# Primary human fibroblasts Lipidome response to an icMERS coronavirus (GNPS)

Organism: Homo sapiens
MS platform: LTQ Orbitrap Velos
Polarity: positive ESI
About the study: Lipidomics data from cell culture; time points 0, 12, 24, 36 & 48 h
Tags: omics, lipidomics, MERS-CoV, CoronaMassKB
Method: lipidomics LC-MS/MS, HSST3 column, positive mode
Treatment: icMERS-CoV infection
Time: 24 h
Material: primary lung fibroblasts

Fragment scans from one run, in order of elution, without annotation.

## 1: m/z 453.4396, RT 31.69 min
[187.1748,3.9%],[191.1911,19.9%],[233.1088,78.9%],[244.2459,6.2%],[295.2116,4.0%],[298.3141,3.9%]
[323.1870,3.8%],[327.1528,6.3%],[331.2037,3.8%],[335.2444,7.1%],[340.3091,4.5%],[341.3355,4.5%]
[365.4363,4.1%],[369.1656,4.0%],[379.2734,7.2%],[390.3579,4.0%],[393.3961,17.0%],[394.3867,5.0%]
[395.3638,10.8%],[397.3735,14.5%],[409.3240,4.8%],[410.0078,4.3%],[411.2792,10.0%],[417.3835,16.2%]
[421.4701,8.7%],[424.9729,4.7%],[435.4197,100.0%],[436.4470,42.0%]

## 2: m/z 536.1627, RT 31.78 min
[147.0654,2.8%],[149.0447,48.8%],[167.0552,15.2%],[221.0839,10.0%],[223.0632,9.4%],[225.0425,3.6%]
[239.0947,6.2%],[281.0508,56.3%],[299.0614,100.0%],[326.9653,4.4%],[341.0172,8.3%],[344.9757,21.0%]
[355.0688,2.1%],[359.0282,15.7%],[363.3363,2.7%],[377.3526,2.0%],[415.0360,47.1%],[503.1063,3.2%]

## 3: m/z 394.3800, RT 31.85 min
[95.0761,3.8%],[109.1135,4.7%],[123.1290,5.1%],[234.2035,3.7%],[261.2384,3.0%],[281.2867,5.1%]
[282.2430,6.5%],[283.0749,4.2%],[296.3390,5.8%],[307.2350,4.5%],[309.3265,6.5%],[310.3657,6.4%]
[318.2306,2.9%],[321.1277,3.2%],[333.3050,4.8%],[334.3019,8.2%],[335.2535,5.4%],[336.2969,9.8%]
[338.3226,7.0%],[339.3006,3.4%],[349.2544,4.8%],[358.3748,9.1%],[359.3205,4.2%],[363.4313,3.6%]
[366.3708,4.6%],[376.3972,100.0%],[377.2918,54.2%],[378.1628,3.2%]

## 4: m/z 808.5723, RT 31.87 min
[111.0440,2.5%],[184.0730,13.1%],[199.1687,99.8%],[227.2000,100.0%]

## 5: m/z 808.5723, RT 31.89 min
[184.0392,5.3%],[199.1097,73.0%],[227.1366,100.0%],[255.2319,3.3%],[459.3622,5.2%],[487.4332,3.6%]
[531.4501,3.0%],[623.6978,3.9%],[625.6293,2.8%],[721.5779,4.1%],[749.6057,13.2%],[790.2640,3.0%]
[791.5671,53.0%]

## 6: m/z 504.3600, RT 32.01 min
[95.0852,14.5%],[107.0853,12.4%],[108.0443,32.1%],[109.1011,19.5%],[111.1165,8.8%],[113.0233,43.2%]
[121.1009,24.1%],[123.0074,44.8%],[123.0803,25.9%],[123.1167,54.0%],[137.1322,10.6%],[141.1269,23.7%]
[149.0959,10.3%],[151.0751,27.9%],[151.1475,8.4%],[165.0908,11.4%],[165.1634,25.9%],[167.1062,32.1%]
[175.1475,17.3%],[179.1429,16.3%],[193.1580,39.6%],[203.1427,21.6%],[211.1681,11.0%],[217.0488,24.8%]
[221.1528,72.1%],[239.1636,100.0%],[427.3205,13.2%],[486.4333,9.9%]

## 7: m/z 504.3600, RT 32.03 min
[239.1457,28.1%],[282.1231,2.2%],[343.2962,4.4%],[361.1952,14.0%],[416.1894,2.1%],[427.3297,11.6%]
[441.3850,2.2%],[443.4026,7.1%],[469.4893,7.4%],[485.4915,2.4%],[486.5562,16.2%],[487.3824,100.0%]
[488.2284,2.9%]

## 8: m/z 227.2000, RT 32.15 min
[123.1333,3.4%],[125.1492,3.8%],[129.0967,5.2%],[139.1235,2.5%],[141.0972,2.3%],[143.1585,3.4%]
[149.8277,3.2%],[153.1718,4.6%],[165.0978,2.7%],[167.2094,10.2%],[169.1219,37.3%],[169.8208,2.9%]
[181.1471,8.0%],[185.0474,2.7%],[191.2337,43.8%],[199.1407,5.6%],[199.9906,2.5%],[209.1635,100.0%]
[210.0863,7.1%]

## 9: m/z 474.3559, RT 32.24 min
[95.0855,4.0%],[109.1011,9.9%],[123.1169,5.3%],[125.0959,2.1%],[133.0860,2.4%],[135.1179,2.1%]
[139.0750,4.5%],[149.0598,2.7%],[149.1320,2.3%],[151.1480,4.9%],[152.1514,2.4%],[167.1432,2.2%]
[195.1376,100.0%],[196.1408,72.5%],[289.0856,2.1%],[325.3094,54.4%],[326.3130,52.6%],[332.1953,2.0%]
[363.1621,6.2%],[418.2198,4.6%],[419.2247,10.8%]

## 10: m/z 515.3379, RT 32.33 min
[347.1399,3.5%],[385.1930,3.9%],[403.2031,22.2%],[441.2548,36.1%],[459.2649,100.0%],[497.3155,3.1%]

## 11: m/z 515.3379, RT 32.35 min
[441.2876,17.1%],[459.2809,100.0%],[459.9766,3.4%],[497.3848,10.0%],[498.3441,2.0%]

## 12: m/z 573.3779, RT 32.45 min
[269.0335,7.8%],[305.1737,9.4%],[307.3612,8.3%],[423.3924,10.2%],[443.3186,12.4%],[445.2882,8.1%]
[453.3158,10.2%],[461.4034,23.5%],[485.4801,7.0%],[487.3937,7.4%],[489.4449,7.1%],[497.2958,11.0%]
[499.3290,9.0%],[512.3577,15.9%],[513.3738,39.4%],[514.2388,7.8%],[515.4076,24.3%],[517.5109,9.3%]
[529.0707,18.4%],[530.3693,7.4%],[537.5552,12.9%],[538.3130,14.5%],[541.4641,12.7%],[554.7315,33.3%]
[555.6116,100.0%],[556.5743,28.0%],[564.3836,8.5%],[565.0193,7.0%]

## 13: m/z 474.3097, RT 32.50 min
[109.1010,6.0%],[139.0751,4.9%],[149.1323,3.4%],[151.1479,5.7%],[167.1426,3.2%],[195.1375,100.0%]
[306.1245,7.9%],[325.3094,58.5%],[361.1555,3.1%],[362.1874,59.2%],[417.2174,2.1%],[418.2113,7.7%]
[418.2548,15.8%]

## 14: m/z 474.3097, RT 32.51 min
[325.3348,18.8%],[331.2061,2.5%],[362.2241,2.8%],[418.2994,42.6%],[457.3449,100.0%]

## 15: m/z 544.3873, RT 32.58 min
[282.2218,6.5%],[366.8450,11.4%],[386.1050,10.4%],[388.4790,9.1%],[389.4125,5.9%],[391.6543,7.4%]
[413.3999,6.5%],[424.2368,10.1%],[442.5250,7.7%],[457.4104,86.6%],[459.1455,18.6%],[466.3601,6.0%]
[481.3096,8.6%],[484.3199,26.1%],[486.4207,21.7%],[488.7254,16.8%],[498.6043,8.4%],[500.4926,8.9%]
[508.6987,8.0%],[509.4513,26.0%],[512.4864,9.6%],[513.4297,6.9%],[514.7606,11.9%],[516.0037,8.4%]
[525.7746,14.6%],[526.6555,100.0%],[527.4916,62.7%],[535.9164,7.3%]

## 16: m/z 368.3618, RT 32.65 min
[130.0370,2.2%],[308.3292,5.1%],[319.3814,2.3%],[332.3597,2.3%],[340.3941,100.0%],[341.2325,2.7%]
[350.3669,29.8%],[351.1971,4.5%]

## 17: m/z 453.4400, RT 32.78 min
[169.0927,3.8%],[223.1578,3.9%],[233.1776,7.3%],[239.2117,4.0%],[281.2175,3.8%],[285.2258,4.6%]
[295.2068,3.7%],[309.3582,4.3%],[323.2754,10.1%],[327.2220,8.0%],[339.3958,6.2%],[351.3819,5.0%]
[353.3541,5.8%],[365.0867,4.0%],[379.3004,3.3%],[390.4430,3.4%],[393.4581,13.5%],[395.4684,12.5%]
[397.3970,10.3%],[407.4608,8.2%],[409.4347,6.5%],[411.4168,5.5%],[412.3043,5.0%],[417.4562,14.0%]
[421.4650,8.0%],[425.3689,4.8%],[435.3930,100.0%],[436.4050,42.5%]

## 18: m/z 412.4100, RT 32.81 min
[146.1282,4.3%],[281.2504,4.1%],[282.2523,3.5%],[287.2739,4.4%],[296.3549,6.0%],[298.3190,3.9%]
[300.3067,4.8%],[301.2437,6.5%],[312.3824,4.7%],[313.2845,3.5%],[323.3629,9.4%],[324.3044,4.7%]
[330.3019,4.6%],[337.3103,4.5%],[349.0891,5.3%],[350.2078,3.6%],[352.3942,9.5%],[355.3040,11.4%]
[356.2954,45.6%],[357.3825,3.8%],[366.3737,6.4%],[368.3199,4.8%],[370.3673,7.7%],[376.4612,6.8%]
[377.3633,5.2%],[380.4102,3.6%],[394.4298,89.0%],[395.3586,100.0%]

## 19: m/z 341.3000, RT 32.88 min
[81.0884,10.3%],[83.1162,7.9%],[85.0960,5.4%],[95.1024,19.0%],[97.1198,16.5%],[109.1096,16.7%]
[111.1211,14.5%],[123.1062,13.6%],[125.1125,5.2%],[137.1753,11.0%],[151.1729,6.9%],[153.1182,3.1%]
[179.2313,2.1%],[193.1940,2.9%],[215.2138,2.5%],[228.2722,4.4%],[249.3024,12.0%],[267.2858,47.1%]
[285.3096,100.0%],[285.9406,3.9%],[323.3777,15.5%]

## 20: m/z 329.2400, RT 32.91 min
[135.0303,5.9%],[161.1940,6.8%],[175.1481,12.2%],[177.0909,7.9%],[189.1940,10.6%],[191.1858,7.2%]
[197.0682,5.9%],[203.1602,21.4%],[206.9041,5.2%],[211.1593,5.8%],[212.2158,6.9%],[217.2531,12.2%]
[229.2418,10.5%],[245.2535,8.7%],[251.0768,31.4%],[253.0146,64.1%],[255.2505,16.1%],[259.1940,5.7%]
[268.3053,17.9%],[271.2179,6.2%],[283.1422,18.9%],[285.3055,8.3%],[287.1694,9.5%],[297.2795,12.0%]
[299.3468,44.6%],[301.3354,18.5%],[311.2133,100.0%],[312.1757,15.3%]

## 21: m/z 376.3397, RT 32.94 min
[92.8706,66.5%],[106.8926,81.8%],[148.0822,69.1%],[163.7947,71.4%],[186.8945,65.3%],[229.1107,68.9%]
[257.1421,82.9%],[270.7704,75.3%],[329.7609,66.3%],[358.3114,100.0%],[361.8851,73.3%]

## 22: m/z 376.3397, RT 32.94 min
[99.0860,2.9%],[123.0981,3.8%],[151.0505,11.9%],[157.0878,7.2%],[169.1306,5.5%],[183.0948,3.0%]
[185.1210,4.3%],[204.1930,3.0%],[205.2427,8.5%],[232.1897,6.5%],[248.2696,5.8%],[250.2278,13.0%]
[262.2560,2.8%],[264.9703,3.7%],[272.1136,6.5%],[289.2206,5.5%],[304.0342,4.0%],[313.2366,9.8%]
[317.2780,6.8%],[318.1307,4.1%],[320.2312,2.8%],[330.3684,9.6%],[333.2786,2.7%],[341.2021,17.9%]
[346.6780,3.0%],[358.3149,68.2%],[359.3102,100.0%],[368.0658,3.4%]

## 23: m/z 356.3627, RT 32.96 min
[95.0856,2.9%],[97.1009,3.8%],[100.0757,9.1%],[109.1013,2.3%],[111.1166,2.2%],[282.3136,4.1%]
[285.0084,4.7%],[286.0092,8.3%],[287.0066,2.4%],[295.2992,41.3%],[296.3304,9.3%],[310.3091,3.6%]
[310.3462,12.6%],[338.3411,100.0%]

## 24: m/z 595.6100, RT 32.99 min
[298.2773,100.0%],[537.4081,3.6%],[539.2688,4.5%],[540.2732,2.6%],[577.4774,10.7%],[578.4886,3.0%]

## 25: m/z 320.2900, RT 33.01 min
[96.1236,7.9%],[97.1214,7.9%],[98.0161,5.2%],[125.0472,11.5%],[135.1103,5.5%],[137.1250,9.9%]
[139.1298,5.5%],[152.1977,11.1%],[165.2072,5.8%],[175.1798,4.7%],[177.1419,8.2%],[180.1938,14.5%]
[191.1972,4.7%],[194.2210,17.0%],[209.2063,8.5%],[220.1968,9.2%],[222.2016,43.2%],[236.1155,8.3%]
[248.1650,6.3%],[257.1342,5.2%],[261.9234,7.8%],[278.2390,9.6%],[285.1081,10.7%],[301.2813,13.5%]
[302.3011,100.0%],[303.3088,40.9%],[304.1460,6.2%]

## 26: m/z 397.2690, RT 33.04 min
[123.1205,17.0%],[124.1500,11.1%],[125.1027,9.3%],[127.1360,6.7%],[138.0706,8.3%],[141.1769,11.4%]
[151.1514,12.7%],[152.1378,11.6%],[153.1811,9.7%],[166.1926,9.6%],[179.1569,8.3%],[193.1671,12.7%]
[194.2030,13.1%],[234.2862,9.3%],[253.1221,8.4%],[285.3310,11.6%],[323.2884,29.9%],[325.3350,6.9%]
[337.3649,20.7%],[338.3219,26.5%],[339.3893,9.3%],[341.3336,36.5%],[353.3897,7.0%],[360.3905,24.4%]
[361.3517,22.8%],[378.3906,47.9%],[379.4156,100.0%],[380.4333,15.7%]

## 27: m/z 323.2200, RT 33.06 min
[95.0856,86.1%],[97.1011,30.4%],[109.1012,100.0%],[111.1166,25.7%],[113.0597,26.7%],[123.1168,53.5%]
[137.1323,35.9%],[151.1480,25.5%],[305.2813,27.0%]

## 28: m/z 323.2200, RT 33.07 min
[123.1532,7.2%],[125.1318,6.8%],[137.0924,8.9%],[151.1726,5.9%],[155.0914,4.5%],[165.2063,5.0%]
[171.0819,4.6%],[179.1838,6.1%],[181.1759,3.2%],[183.1115,3.5%],[193.1591,4.0%],[197.2029,3.0%]
[211.0405,6.8%],[221.2740,8.9%],[235.1857,4.6%],[239.2736,6.9%],[249.2546,5.9%],[253.3036,5.0%]
[263.2902,3.5%],[267.1264,4.7%],[269.1728,3.2%],[277.3247,10.5%],[279.1299,4.0%],[281.2606,4.3%]
[287.2676,22.3%],[295.3506,3.7%],[305.2644,100.0%],[306.3659,9.8%]

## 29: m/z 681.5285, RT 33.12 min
[323.2476,100.0%],[324.1947,4.0%],[379.2492,2.6%],[397.2556,54.4%],[398.2981,2.1%],[415.3183,2.4%]
[651.6407,2.8%],[663.5356,11.6%]

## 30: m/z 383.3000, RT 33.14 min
[95.0854,1.4%],[109.1013,1.6%],[127.1116,3.1%],[155.1414,0.6%],[183.1740,0.8%],[323.2249,2.0%]
[327.0779,0.6%],[340.3587,1.0%],[341.2343,0.9%],[341.3595,2.2%],[354.3716,3.9%],[355.3761,7.6%]
[383.3027,100.0%]
